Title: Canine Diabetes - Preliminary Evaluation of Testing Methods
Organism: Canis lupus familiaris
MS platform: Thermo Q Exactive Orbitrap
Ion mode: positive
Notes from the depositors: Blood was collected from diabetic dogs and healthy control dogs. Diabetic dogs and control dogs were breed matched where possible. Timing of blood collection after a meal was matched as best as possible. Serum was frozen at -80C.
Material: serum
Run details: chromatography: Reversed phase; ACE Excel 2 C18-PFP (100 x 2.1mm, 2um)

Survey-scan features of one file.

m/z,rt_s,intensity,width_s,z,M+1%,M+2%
217.1177,250,2.4e5,7,1,10,-
151.0963,253,2.3e5,6,-,-,-
173.0782,253,4.8e5,6,-,-,-
203.1386,260,3.4e5,6,1,10,-
125.0024,267,2.8e5,189,-,-,-
134.9866,269,2.7e5,257,-,-,-
85.0284,270,2.6e5,189,-,-,-
226.1044,272,2.5e5,8,1,11,-
115.0390,280,2.9e5,10,1,6,-
151.0612,280,3.9e5,7,-,-,-
173.0431,280,4.0e5,7,-,-,-
116.9661,283,5.8e5,245,-,-,-
152.9972,283,2.3e5,207,-,-,-
144.0653,289,2.3e5,11,1,8,-
153.0656,292,6.0e5,8,1,8,-
122.0575,298,1.1e6,14,-,-,-
105.0032,302,3.0e5,120,-,-,-
189.1229,311,1.7e5,7,1,10,-
126.9980,314,4.4e5,247,-,-,-
99.0033,321,3.6e5,189,-,-,-
166.9861,324,3.1e5,181,-,-,-
164.9478,324,2.3e5,188,-,-,-
130.9651,325,9.3e5,229,-,-,-
83.0216,329,4.6e5,87,-,-,-
222.0789,335,1.1e6,8,1,9,5
130.0497,335,3.4e5,9,1,6,-
244.0607,335,1.7e5,7,1,10,-
152.0703,335,4.0e5,7,1,9,-
160.0350,336,1.9e5,7,2,13,-
128.0191,337,5.0e5,279,-,-,-
136.0612,337,1.9e5,6,-,-,-
290.0852,338,2.5e5,6,1,13,-
140.0680,339,1.0e6,77,-,-,-
129.0440,344,1.7e5,5,-,-,-
120.0387,344,1.7e5,5,-,-,-
139.9820,345,7.7e5,315,-,-,-
122.0191,346,5.5e5,231,-,-,-
244.0608,349,2.5e5,5,1,11,-
148.0183,349,1.8e5,224,-,-,-
150.0139,349,6.2e5,78,-,-,-
130.0497,349,4.2e5,5,1,7,-
151.0298,349,2.7e5,5,2,14,-
160.0351,349,3.0e5,5,2,12,-
120.0235,350,3.9e5,238,-,-,-
247.1282,351,2.8e5,5,1,11,-
180.9894,352,1.9e5,41,-,-,-
130.0078,353,3.2e5,85,-,-,-
431.3867,353,7.3e5,6,1,29,34
157.1697,354,7.4e5,4,1,10,-
140.1431,354,2.9e5,5,1,12,-
128.6408,354,2.0e5,4,-,-,-
146.1504,355,1.8e5,3,3,42,-
129.0440,356,2.1e5,5,-,-,-
189.1230,358,6.6e5,3,1,9,-
90.0551,358,3.9e5,33,-,-,-
174.1234,359,8.3e5,3,1,7,-
94.0451,364,2.5e5,12,-,-,-
408.1480,365,3.0e5,3,1,20,-
314.1449,365,2.9e5,3,1,15,-
154.0207,365,2.1e5,3,-,-,-
257.0454,365,1.7e5,3,1,17,-
559.1501,365,1.2e6,2,1,24,5
537.1681,365,1.0e6,2,1,23,5
174.5341,365,9.3e5,3,2,15,-
138.0427,365,7.2e5,2,1,3,-
163.0261,365,6.9e5,2,-,-,-
332.2484,365,3.3e5,3,2,43,-
195.0473,365,2.4e5,3,2,16,-
307.0430,365,2.0e5,4,-,-,-
422.1011,365,1.7e5,2,2,32,-
157.0832,365,4.3e5,3,-,-,-
353.0394,365,3.0e5,3,-,-,-
133.0494,365,2.8e5,3,-,-,-
308.5741,365,2.2e5,2,2,33,-
100.0327,366,5.3e5,86,-,-,-
328.1243,366,4.7e5,2,1,14,-
101.5276,366,2.2e5,80,-,-,-
524.1781,366,3.5e5,2,1,27,9
256.0970,367,6.4e5,2,1,12,4
152.0312,367,1.8e5,2,-,-,-
262.1278,368,2.8e5,2,1,13,-
230.1384,368,2.1e5,3,1,12,-
99.0139,369,2.2e5,14,-,-,-
153.0656,370,9.7e5,4,1,8,-
171.0761,370,3.0e5,4,-,-,-
193.0580,370,1.8e5,4,-,-,-
239.1019,370,3.9e5,2,1,11,-
125.0709,370,3.3e5,4,1,5,-
171.1124,371,4.9e5,4,-,-,-
144.1017,371,2.0e5,4,-,-,-
156.1380,371,4.2e5,3,1,12,-
125.0596,371,1.8e5,3,-,-,-
160.0754,372,1.8e5,2,-,-,-
339.1001,372,2.8e5,2,1,16,-
279.1002,372,1.8e5,3,-,-,-
241.1540,372,7.8e5,6,1,12,-
97.9913,373,3.2e5,28,-,-,-
122.5470,373,4.2e5,1,-,-,-
77.0381,373,2.2e5,1,-,-,-
132.0034,373,3.5e5,102,-,-,-
158.0267,373,3.4e5,3,-,-,-
589.1710,373,2.2e5,1,1,21,-
322.0542,374,3.4e5,3,-,-,-
246.1438,374,2.1e5,3,-,-,-
104.0616,374,2.5e5,3,-,-,-
155.0797,374,2.4e5,3,-,-,-
189.0704,374,2.1e5,3,-,-,-
70.0125,374,1.2e6,139,-,-,-
107.0488,374,6.6e5,3,-,-,-
89.5067,374,5.4e5,8,-,-,-
77.0382,374,5.0e5,3,1,6,-
82.0222,374,2.8e5,12,-,-,-
250.0379,374,7.8e5,3,1,15,-
166.3102,374,4.7e5,2,-,-,-
91.0535,374,4.3e5,3,-,-,-
84.0637,374,3.6e5,5,-,-,-
165.8590,374,3.2e5,2,-,-,-
173.1095,375,1.1e6,3,1,13,-
102.1276,375,7.2e5,14,-,-,-
118.1226,375,4.2e5,6,-,-,-
165.8657,375,3.1e5,1,-,-,-
79.0539,375,2.4e5,3,-,-,-
210.0506,375,2.3e5,3,-,-,-
194.0888,375,1.8e5,2,-,-,-
131.0813,375,2.5e5,38,-,-,-
151.0346,375,2.9e5,260,-,-,-
158.0026,376,6.2e5,86,-,-,-
166.1459,376,4.7e5,1,-,-,-
172.9561,376,2.4e5,100,-,-,-
162.9977,377,4.9e5,112,-,-,-
293.0736,378,1.7e5,2,1,11,-
271.0918,378,2.6e5,2,1,13,-
82.5371,380,6.6e5,100,-,-,-
176.9716,380,2.0e5,138,-,-,-
169.0969,380,1.7e5,3,-,-,-
158.9610,381,1.1e6,184,-,-,-
256.0921,381,9.2e5,2,-,-,-
257.0994,381,1.8e5,2,-,-,-
278.0741,381,1.2e6,2,1,14,-
395.1529,381,2.1e5,2,1,18,-
533.1598,381,2.0e5,1,1,23,-
141.0533,381,1.9e5,2,-,-,-
328.1382,381,3.1e5,3,1,17,-
195.0648,383,3.0e5,2,1,9,-
222.0789,384,1.7e5,3,-,-,-
157.0832,386,1.3e6,4,-,-,-
146.1173,387,2.6e5,3,-,-,-
185.6263,387,2.4e5,5,2,20,-
219.1334,387,3.4e5,3,1,12,-
123.0803,387,3.3e5,8,-,-,-
186.9559,388,2.9e5,116,-,-,-
136.0755,388,1.1e6,3,1,9,-
163.0863,388,3.1e5,2,1,10,-
180.1014,388,2.0e5,2,1,11,-
74.0235,388,1.8e5,2,-,-,-
231.0734,389,4.5e5,2,1,8,-
120.0439,389,2.8e5,2,-,-,-
146.0597,389,2.1e5,3,-,-,-
94.0650,389,2.7e5,2,-,-,-
202.1435,389,2.3e5,2,1,12,-
160.0966,390,2.1e5,2,-,-,-
254.1604,390,2.7e5,2,1,12,-
173.1645,390,2.5e5,2,1,14,-
140.1068,391,1.7e5,9,-,-,-
143.0394,392,4.4e5,102,-,-,-
265.1210,392,2.1e5,2,1,11,-
323.1051,393,1.7e5,2,1,19,-
294.1440,395,1.7e5,2,1,17,-
99.0138,395,2.9e5,36,-,-,-
267.0767,395,1.9e5,2,-,-,-
246.1442,396,2.2e5,3,1,11,-
282.1177,396,3.1e5,2,-,-,-
287.0730,397,7.4e5,2,1,13,-
77.9986,397,1.8e5,16,-,-,-
256.0631,397,2.1e5,2,1,15,19
310.1488,397,2.1e5,2,1,14,-
144.1017,397,4.5e5,4,1,8,-
119.0491,397,2.0e5,2,-,-,-
150.0491,397,1.1e6,2,2,10,-
171.1125,397,9.7e5,3,1,10,2
242.0993,397,9.3e5,2,1,11,-
170.5623,397,7.2e5,2,2,17,-
159.0544,397,6.4e5,2,2,11,-
219.7115,397,1.2e6,8,2,27,-
158.0809,397,7.5e5,8,1,8,-
176.1278,397,2.1e5,2,-,-,-
134.0446,398,2.7e5,3,-,-,-
212.1488,398,2.8e5,2,-,-,-
240.1799,399,6.9e5,2,1,10,-
221.0915,399,4.8e5,2,1,12,-
146.0598,400,9.5e5,2,1,9,-
91.5237,400,1.7e5,33,-,-,-
82.0222,401,3.0e5,27,-,-,-
190.1434,402,2.3e5,3,-,-,-
146.1173,403,1.1e6,2,1,8,-
298.1139,403,1.8e5,2,-,-,-
305.0848,403,7.5e5,2,1,13,-
151.0611,403,4.7e5,2,1,6,-
283.1030,403,4.6e5,2,1,14,-
202.1433,403,4.0e5,2,1,12,-
